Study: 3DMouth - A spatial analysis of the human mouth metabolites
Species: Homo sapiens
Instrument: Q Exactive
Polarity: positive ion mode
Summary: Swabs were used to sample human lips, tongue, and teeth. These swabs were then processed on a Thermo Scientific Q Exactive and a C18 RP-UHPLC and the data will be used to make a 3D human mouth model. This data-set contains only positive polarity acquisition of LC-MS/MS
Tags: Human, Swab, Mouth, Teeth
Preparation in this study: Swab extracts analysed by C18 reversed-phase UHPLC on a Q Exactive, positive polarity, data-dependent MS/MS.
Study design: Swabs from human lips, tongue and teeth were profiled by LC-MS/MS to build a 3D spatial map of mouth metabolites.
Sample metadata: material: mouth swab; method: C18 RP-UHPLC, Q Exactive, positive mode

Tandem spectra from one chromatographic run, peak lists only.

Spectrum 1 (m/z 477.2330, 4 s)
91.927:6 111.045:9 129.057:4 155.070:100 156.075:10 173.083:22 217.110:21 233.875:4 276.027:5 389.187:6 391.991:5 474.132:5

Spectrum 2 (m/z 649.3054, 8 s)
83.050:3 85.066:2 111.045:10 129.056:3 155.070:100 156.075:9 173.083:21 199.227:3 217.110:28 389.189:4 494.950:2 524.196:3 605.292:4 649.299:19

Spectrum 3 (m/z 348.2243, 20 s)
100.077:8 114.092:24 115.100:16 136.064:77 137.048:8 137.066:5 158.998:7 174.112:100 175.118:34 176.128:35 177.009:4 178.017:11 191.024:5 221.033:15 239.044:80 241.035:12 246.172:4 250.040:11 257.010:18 257.058:8 274.903:4 275.020:29 284.940:14 302.951:11 308.876:19 313.079:14 326.892:10 339.947:5

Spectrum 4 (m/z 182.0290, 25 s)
90.948:3 91.055:3 113.964:45 116.966:14 119.049:8 122.060:4 123.044:12 130.982:17 131.974:25 136.076:32 137.079:3 141.958:8 144.997:15 147.044:6 156.997:7 158.017:4 159.013:100 159.969:12 160.013:11 161.009:4 165.054:14 165.066:2 166.058:2 175.008:2

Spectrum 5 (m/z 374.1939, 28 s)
84.046:3 102.101:2 103.119:3 119.881:2 136.064:2 149.071:99 150.076:5 166.097:100 167.084:13 167.102:5 169.057:3 192.077:48 193.082:4 193.099:5 209.103:41 209.928:2 210.108:3 210.126:11 223.848:3 288.907:3

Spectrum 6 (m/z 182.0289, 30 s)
90.948:7 113.964:100 116.966:14 122.060:2 123.044:4 123.092:7 130.982:23 131.974:54 136.076:9 141.958:16 144.997:13 155.974:3 156.997:6 158.016:3 158.977:5 159.013:85 159.969:29 160.013:9 161.009:3 165.054:3 176.982:3

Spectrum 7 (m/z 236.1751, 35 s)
88.041:3 88.077:23 147.093:2 148.087:5 149.071:12 149.110:3 155.073:6 163.030:4 169.933:8 183.912:7 192.116:4 193.099:2 201.926:9 203.938:8 207.136:100 208.140:17 213.922:42 218.132:3 219.933:5 231.932:7 236.175:64

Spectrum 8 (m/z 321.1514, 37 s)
83.087:2 111.046:6 114.128:100 155.072:7 173.080:9 217.110:13 321.151:56

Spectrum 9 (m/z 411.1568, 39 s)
171.007:2 175.833:1 217.069:69 218.076:6 231.088:2 276.889:2 411.162:100

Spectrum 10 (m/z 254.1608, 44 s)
89.060:4 149.071:15 175.050:3 192.077:100 193.080:12 193.097:3 209.103:60 210.106:8 213.922:3

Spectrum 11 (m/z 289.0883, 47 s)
82.111:2 84.961:2 124.077:3 136.063:2 181.777:2 187.060:8 237.911:8 245.066:4 267.887:12 271.034:3 285.897:3 289.090:100

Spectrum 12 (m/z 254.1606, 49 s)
149.071:8 175.050:3 192.077:100 193.080:12 209.103:61 210.106:8 213.922:3

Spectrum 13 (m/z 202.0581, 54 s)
83.050:25 83.085:4 84.961:7 101.061:76 102.092:5 102.971:5 111.044:100 114.056:14 128.952:4 129.055:82 141.024:7 146.964:14 147.065:33 148.978:5 149.072:4 157.087:6 159.033:39 159.091:26 175.088:5 177.045:8 179.993:4 185.012:59 185.074:62 187.089:4 196.942:16 202.062:85

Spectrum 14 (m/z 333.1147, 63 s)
80.889:3 140.070:21 150.065:3 159.093:3 205.120:3 311.720:3 333.115:100

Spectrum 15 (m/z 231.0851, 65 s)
84.960:3 85.030:1 171.066:3 174.129:1 176.941:1 178.951:1 187.088:1 188.081:1 192.913:2 200.045:1 208.958:6 210.924:2 212.953:1 214.062:8 231.089:100

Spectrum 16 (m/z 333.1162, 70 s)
85.059:2 140.070:30 231.087:4 333.115:100

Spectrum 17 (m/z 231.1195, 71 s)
84.960:55 102.972:8 155.976:7 171.068:29 174.130:12 176.940:11 187.088:23 188.081:13 192.913:28 194.946:10 204.935:11 208.959:92 209.962:9 210.924:27 213.065:19 213.926:7 214.062:100 215.065:8

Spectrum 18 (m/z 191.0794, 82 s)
80.946:5 83.050:3 84.961:5 98.957:3 101.061:8 105.963:14 107.960:6 111.044:9 116.966:43 117.968:4 121.078:5 129.055:5 133.065:7 139.982:63 140.984:6 149.071:26 149.955:4 154.971:5 155.072:8 163.028:6 167.957:4 167.979:100 168.980:10 169.976:5 173.081:18 175.052:3 175.089:7 191.081:10

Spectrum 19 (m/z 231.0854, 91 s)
75.926:1 84.960:9 88.903:1 91.979:1 102.971:2 120.981:1 158.930:1 171.067:4 174.130:5 176.940:1 186.106:1 192.913:5 204.935:2 208.957:9 210.924:6 212.170:1 212.954:1 213.925:1 214.062:9 215.121:1 216.098:1 220.909:1 226.967:1 227.942:1 231.089:100

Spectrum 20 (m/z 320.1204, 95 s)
129.053:43 140.165:21 214.062:93 222.003:19 232.072:100 233.073:27 261.135:71 277.101:26 303.100:96 303.145:38

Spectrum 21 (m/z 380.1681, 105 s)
84.961:19 130.115:18 177.164:18 189.102:33 214.062:100 251.909:21 363.147:24

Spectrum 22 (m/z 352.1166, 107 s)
76.924:4 123.882:4 165.216:4 171.066:7 246.128:5 267.260:5 281.826:5 352.116:100

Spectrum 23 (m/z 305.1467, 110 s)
77.907:9 80.904:9 100.077:12 103.067:10 139.074:15 145.074:100 157.085:13 178.024:10 189.067:46 208.059:14 253.884:15 263.908:12 264.010:13 287.238:11

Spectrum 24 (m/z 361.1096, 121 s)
81.081:1 84.961:1 86.098:1 140.070:4 184.993:1 206.070:1 245.066:2 259.083:5 276.033:1 289.090:7 294.045:2 317.088:1 317.163:1 335.109:1 346.075:2 361.109:100

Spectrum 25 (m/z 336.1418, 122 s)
86.888:14 99.046:15 101.061:20 103.040:15 113.038:15 137.974:15 149.072:16 173.072:15 190.099:22 204.937:16 213.064:16 214.062:100

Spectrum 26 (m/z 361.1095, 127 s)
84.082:1 86.097:35 87.101:1 102.093:1 123.093:5 123.118:1 124.096:2 140.145:1 146.119:2 149.072:1 163.028:10 167.119:1 173.082:1 181.041:3 202.109:1 245.066:1 255.056:1 259.083:3 267.016:1 273.036:2 273.064:24 289.089:9 290.097:1 291.080:9 303.076:1 303.109:2 317.090:6 361.110:100

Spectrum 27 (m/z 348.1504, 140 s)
77.947:4 100.076:73 101.107:4 105.891:4 154.990:4 155.072:15 157.084:4 188.082:20 214.060:6 232.069:100 233.075:16 279.088:4 303.155:5

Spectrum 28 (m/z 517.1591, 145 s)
229.038:3 273.064:3 301.059:100 302.062:14 319.070:34 320.073:5

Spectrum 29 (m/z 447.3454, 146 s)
89.061:13 103.077:13 123.093:3 133.087:8 149.025:3 149.073:9 151.088:7 163.030:3 193.099:3 203.025:2 229.042:2 267.887:2 273.067:8 301.059:100 302.068:11 319.070:45 320.077:4 327.986:2 332.217:2 337.929:4 341.098:2

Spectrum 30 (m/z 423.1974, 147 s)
303.100:1 423.199:100

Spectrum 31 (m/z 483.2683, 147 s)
83.086:21 121.076:2 123.092:2 149.071:13 167.081:100 168.085:10 193.097:3 249.159:12 250.163:2

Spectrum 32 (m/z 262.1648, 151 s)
83.050:5 84.961:6 100.077:6 111.046:23 112.077:6 114.092:84 116.054:4 123.093:4 123.118:4 129.056:8 140.070:100 141.075:7 149.071:59 150.075:4 155.070:54 156.075:4 173.081:45 174.086:5 186.057:7 191.081:4 203.084:13 217.109:5 221.004:4 223.043:28 241.050:25 245.105:13 251.085:4 259.017:7

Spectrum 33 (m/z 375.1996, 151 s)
149.072:1 375.199:100

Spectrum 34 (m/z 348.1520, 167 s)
85.077:1 89.061:3 123.119:2 133.088:2 147.052:2 155.072:2 157.086:2 175.048:16 176.049:2 188.079:24 189.085:2 202.110:2 214.062:3 232.069:47 233.073:6 251.092:2 279.085:1 331.132:2 348.153:100

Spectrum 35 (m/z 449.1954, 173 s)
83.050:1 111.046:3 127.077:1 140.068:5 155.072:21 173.081:6 193.098:1 217.107:4 245.102:2 257.103:3 283.118:1 333.154:1 347.136:1 363.147:2 377.181:1 389.187:3 433.206:21 434.210:1 442.282:1 449.196:100

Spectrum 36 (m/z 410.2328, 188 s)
83.051:4 87.045:4 89.060:12 103.076:6 111.044:14 129.056:4 133.086:6 149.071:10 155.070:100 156.076:9 173.081:44 193.097:9 217.107:29 218.114:5 231.116:4 233.132:4 241.101:6 259.108:14 261.133:20 277.160:6 303.139:5 305.165:5 321.144:7 347.161:6 349.185:52 350.188:11 365.170:69 366.173:16

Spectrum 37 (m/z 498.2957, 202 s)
83.050:6 87.045:8 89.060:28 99.044:59 101.061:4 103.076:23 111.044:16 127.077:3 129.056:7 133.086:17 137.061:5 147.102:8 155.070:100 156.076:10 173.081:78 174.087:8 199.099:5 217.107:49 218.111:5 261.133:43 262.136:7 305.159:18 306.168:3 349.186:9 393.213:6 437.238:44 438.241:12 482.296:7

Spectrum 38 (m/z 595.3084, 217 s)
123.094:1 595.309:100

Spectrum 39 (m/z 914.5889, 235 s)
87.045:4 89.060:10 103.076:100 104.079:5 117.091:6 131.107:2 133.086:6 147.101:40 148.105:2 177.112:2

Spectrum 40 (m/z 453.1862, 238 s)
83.050:5 89.060:3 101.060:3 107.071:2 111.044:16 127.075:3 129.055:3 155.070:55 156.074:5 173.081:32 174.084:3 175.050:7 175.086:3 193.097:3 199.096:3 217.107:28 218.110:4 219.076:100 220.079:13 237.087:12 261.133:20 262.136:3 263.102:4 281.113:7 325.139:4 391.149:3 435.175:4 453.186:8

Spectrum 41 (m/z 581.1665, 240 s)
145.017:3 155.070:7 163.028:20 173.081:3 181.038:5 207.054:4 217.107:3 219.076:2 251.080:100 252.083:9 255.053:7 259.107:4 273.064:23 274.067:3 291.075:5 317.090:5 361.117:69 362.120:12 581.166:21

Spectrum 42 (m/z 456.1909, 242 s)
455.188:100 456.191:55

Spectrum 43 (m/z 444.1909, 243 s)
142.073:7 151.078:2 155.070:25 156.073:2 164.068:11 173.073:8 206.078:3 228.091:100 229.091:23 257.087:15 258.089:4 259.085:3

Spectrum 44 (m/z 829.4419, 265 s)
81.070:2 83.050:7 87.045:5 89.060:32 101.060:3 109.065:4 111.044:17 113.060:3 127.075:4 129.055:5 133.086:16 137.060:9 155.070:100 156.073:8 173.081:39 174.084:3 177.112:3 181.086:5 199.096:7 217.107:29 218.110:3 261.133:15 305.159:4 345.154:2 389.180:10 433.207:8 477.232:6 521.259:3

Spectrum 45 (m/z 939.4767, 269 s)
89.061:1 111.045:1 155.070:3 156.075:1 173.081:1 939.476:100

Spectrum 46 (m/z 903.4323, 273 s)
83.050:5 111.044:18 129.055:5 149.071:16 155.070:100 156.074:9 173.081:29 175.050:5 175.087:5 193.097:22 213.102:8 217.107:37 218.110:4 231.112:6 241.097:4 259.107:32 260.111:4 261.133:11 303.133:6 365.170:19 366.173:4 389.180:6 433.206:21 434.210:5 581.270:6 649.306:10 650.309:4 903.431:4

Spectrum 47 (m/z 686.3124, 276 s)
83.050:5 89.060:5 107.071:5 111.044:16 129.055:5 155.070:100 156.074:9 173.081:41 174.084:4 199.097:4 217.107:49 218.110:6 219.076:68 220.080:9 237.087:8 261.133:20 263.102:6 281.113:11 325.139:7 389.180:26 390.184:6 391.147:5 433.207:16 435.174:10 477.232:11 651.275:4 669.286:31 670.289:14

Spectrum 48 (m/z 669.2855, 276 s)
83.050:6 89.060:5 111.044:19 127.075:4 129.055:5 155.070:100 156.074:9 173.081:42 174.084:3 199.096:5 217.107:49 218.110:5 219.076:60 220.079:8 237.087:8 261.133:15 263.102:6 281.113:9 325.139:6 345.154:3 389.180:20 390.184:5 391.148:3 433.207:12 434.210:3 435.175:6 477.232:6 669.281:10

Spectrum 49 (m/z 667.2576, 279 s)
83.050:1 89.060:2 103.076:3 111.044:2 129.056:1 133.086:1 147.102:1 155.070:14 173.081:6 217.107:8 219.076:8 225.043:1 237.087:1 245.102:1 261.133:2 281.113:1 345.153:1 389.180:3 405.164:1 431.150:1 433.206:2 435.175:1 477.232:1 493.214:2 501.184:1 519.206:2 623.267:1 667.258:100

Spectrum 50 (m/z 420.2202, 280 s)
83.050:15 101.060:17 102.063:6 111.044:54 112.048:22 113.049:7 127.075:6 129.055:31 130.058:14 147.065:9 155.070:100 156.074:66 157.075:46 158.078:5 173.081:74 174.084:51 175.086:48 176.089:7 183.102:6 184.105:5 217.107:35 218.110:34 219.112:41 220.115:7 346.157:8 347.159:28 348.163:8 420.220:22

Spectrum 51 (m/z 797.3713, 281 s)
83.050:7 111.044:20 129.055:6 149.071:8 155.070:100 156.073:11 173.081:26 174.084:4 175.050:6 175.087:5 193.097:17 213.102:7 217.107:22 218.110:4 231.112:12 241.097:6 259.107:45 260.111:7 261.133:4 285.123:6 303.133:12 365.170:7 389.179:4 433.206:7 475.207:8 519.232:4 753.344:5 797.368:19
